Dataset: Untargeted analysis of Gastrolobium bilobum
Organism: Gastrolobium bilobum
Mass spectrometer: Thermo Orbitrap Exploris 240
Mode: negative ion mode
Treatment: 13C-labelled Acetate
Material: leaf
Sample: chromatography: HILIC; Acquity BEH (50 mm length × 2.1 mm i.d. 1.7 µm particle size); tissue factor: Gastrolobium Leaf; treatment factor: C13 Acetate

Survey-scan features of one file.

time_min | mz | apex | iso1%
1.24 | 163.929 | 6.6e4 | -
1.24 | 388.841 | 5.8e4 | -
1.24 | 168.989 | 5.4e4 | -
1.24 | 161.876 | 4.4e4 | -
1.24 | 188.861 | 1.5e5 | -
1.24 | 168.887 | 1.3e5 | -
1.24 | 245.030 | 5.3e4 | -
1.24 | 297.153 | 4.7e4 | -
1.24 | 226.909 | 1.1e5 | -
1.24 | 165.023 | 9.9e4 | -
1.24 | 506.188 | 6.1e4 | -
1.24 | 188.949 | 5.4e4 | -
1.24 | 274.890 | 5.1e4 | -
1.25 | 68.996 | 9.1e4 | -
1.25 | 185.866 | 2.8e5 | -
1.25 | 366.857 | 1.0e5 | -
1.25 | 326.830 | 6.7e4 | -
1.25 | 161.082 | 5.9e4 | -
1.25 | 159.879 | 5.9e4 | -
1.25 | 171.947 | 5.7e4 | -
1.25 | 486.766 | 4.8e4 | -
1.25 | 148.919 | 4.4e4 | -
1.25 | 153.900 | 8.2e4 | -
1.26 | 189.077 | 2.9e5 | 15
1.26 | 188.933 | 1.4e5 | -
1.26 | 161.885 | 5.1e4 | -
1.26 | 450.198 | 4.8e4 | -
1.26 | 143.865 | 1.2e5 | -
1.26 | 197.852 | 7.7e4 | -
1.26 | 145.942 | 6.3e4 | -
1.26 | 175.981 | 6.2e4 | -
1.26 | 437.127 | 7.9e4 | -
1.26 | 186.864 | 5.2e4 | -
1.26 | 191.855 | 5.1e5 | -
1.26 | 117.019 | 4.0e5 | -
1.26 | 386.841 | 2.5e5 | -
1.26 | 183.848 | 4.7e4 | -
1.27 | 197.890 | 3.7e5 | -
1.27 | 199.887 | 1.4e5 | -
1.27 | 271.921 | 5.3e4 | -
1.27 | 408.823 | 4.9e4 | -
1.27 | 163.840 | 4.5e4 | -
1.27 | 89.024 | 4.5e5 | -
1.27 | 195.855 | 6.2e4 | -
1.27 | 250.043 | 5.9e4 | -
1.27 | 236.830 | 5.7e4 | -
1.27 | 126.881 | 5.2e4 | -
1.27 | 369.140 | 2.0e5 | -
1.27 | 87.009 | 6.6e4 | -
1.27 | 136.910 | 6.3e4 | -
1.27 | 387.842 | 4.5e4 | -
1.27 | 325.862 | 4.4e4 | -
1.27 | 170.871 | 1.9e5 | -
1.27 | 179.038 | 1.3e5 | -
1.27 | 172.868 | 1.2e5 | -
1.28 | 146.923 | 1.0e5 | -
1.28 | 359.112 | 9.3e4 | -
1.28 | 182.897 | 7.1e4 | -
1.28 | 286.114 | 5.9e4 | -
1.28 | 331.932 | 4.9e4 | -
1.28 | 145.014 | 4.7e4 | -
1.28 | 223.908 | 4.7e4 | -
1.28 | 225.897 | 5.4e4 | -
1.28 | 226.989 | 4.4e4 | -
1.28 | 103.004 | 4.7e5 | -
1.28 | 282.039 | 3.2e5 | 13
1.28 | 162.893 | 5.1e4 | -
1.28 | 267.848 | 4.9e4 | -
1.28 | 292.067 | 4.2e5 | 12
1.28 | 360.055 | 3.0e5 | 17
1.28 | 229.000 | 8.2e4 | -
1.29 | 410.051 | 7.1e4 | -
1.29 | 441.161 | 6.4e4 | -
1.29 | 146.035 | 6.0e4 | -
1.29 | 199.942 | 7.7e4 | -
1.29 | 464.141 | 1.5e5 | -
1.29 | 444.172 | 5.6e4 | -
1.29 | 89.024 | 5.1e5 | -
1.29 | 364.089 | 5.1e5 | 28
1.29 | 271.908 | 4.9e4 | -
1.29 | 194.989 | 4.6e4 | -
1.30 | 105.010 | 2.7e5 | -
1.30 | 350.073 | 1.8e5 | -
1.30 | 201.997 | 1.3e5 | -
1.30 | 257.028 | 8.9e4 | -
1.30 | 436.073 | 4.8e4 | -
1.30 | 261.942 | 4.3e4 | -
1.30 | 301.015 | 2.8e5 | 16
1.30 | 362.875 | 1.7e5 | 25
1.30 | 233.936 | 1.6e5 | -
1.30 | 257.947 | 1.3e5 | -
1.30 | 214.918 | 1.1e5 | -
1.30 | 244.889 | 1.0e5 | -
1.30 | 231.012 | 7.2e4 | -
1.30 | 312.056 | 5.5e4 | -
1.30 | 352.079 | 5.1e4 | -
1.30 | 80.002 | 4.8e4 | -
1.30 | 300.905 | 4.6e4 | -
1.30 | 216.944 | 5.3e5 | 16
1.30 | 206.915 | 3.9e5 | -
